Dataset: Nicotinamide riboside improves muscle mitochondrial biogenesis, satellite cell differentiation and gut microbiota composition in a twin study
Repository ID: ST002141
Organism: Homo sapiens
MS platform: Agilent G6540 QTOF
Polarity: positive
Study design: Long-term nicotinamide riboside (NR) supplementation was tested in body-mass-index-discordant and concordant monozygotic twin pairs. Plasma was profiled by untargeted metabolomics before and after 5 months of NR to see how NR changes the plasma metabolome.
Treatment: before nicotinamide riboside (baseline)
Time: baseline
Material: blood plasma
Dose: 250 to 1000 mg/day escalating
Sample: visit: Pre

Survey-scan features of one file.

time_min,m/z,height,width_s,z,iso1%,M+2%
12.14,290.287,6.4e2,8,-,-,-
12.14,198.158,5.5e2,7,-,-,-
12.14,392.289,4.7e2,12,-,-,-
12.14,364.141,4.3e2,20,-,-,-
12.14,703.538,4.3e2,45,-,-,-
12.15,365.341,6.3e2,5,-,-,-
12.15,200.164,6.0e2,23,-,-,-
12.15,566.565,3.9e2,3,-,-,-
12.15,323.294,3.7e2,9,-,-,-
12.16,356.077,5.9e2,7,-,-,-
12.16,200.201,4.8e2,6,-,-,-
12.17,498.396,7.1e2,7,-,-,-
12.17,429.340,6.7e2,27,-,-,-
12.17,311.185,4.9e2,2,-,-,-
12.17,133.075,4.8e2,14,-,-,-
12.17,408.331,4.8e2,10,-,-,-
12.18,659.510,6.8e2,2,-,-,-
12.18,484.399,6.0e2,9,-,-,-
12.18,359.096,4.9e2,10,-,-,-
12.18,202.180,4.3e2,14,-,-,-
12.18,96.045,4.1e2,4,-,-,-
12.19,227.174,1.6e3,9,-,-,-
12.19,256.264,5.6e2,6,-,-,-
12.19,196.145,4.5e2,7,-,-,-
12.19,211.168,4.4e2,6,-,-,-
12.19,547.404,4.2e2,4,-,-,-
12.19,121.087,3.8e2,7,-,-,-
12.20,243.208,9.1e2,16,-,-,-
12.20,195.186,8.6e2,10,-,-,-
12.20,256.171,4.3e2,6,-,-,-
12.21,306.277,5.2e2,9,-,-,-
12.21,268.228,5.0e2,21,-,-,-
12.21,241.175,3.9e2,5,-,-,-
12.22,711.210,4.6e2,15,-,-,-
12.22,392.343,3.7e2,11,-,-,-
12.23,230.178,6.0e2,6,-,-,-
12.23,147.090,5.0e2,6,-,-,-
12.23,169.131,4.6e2,10,-,-,-
12.23,392.340,4.2e2,6,-,-,-
12.23,125.070,4.1e2,10,-,-,-
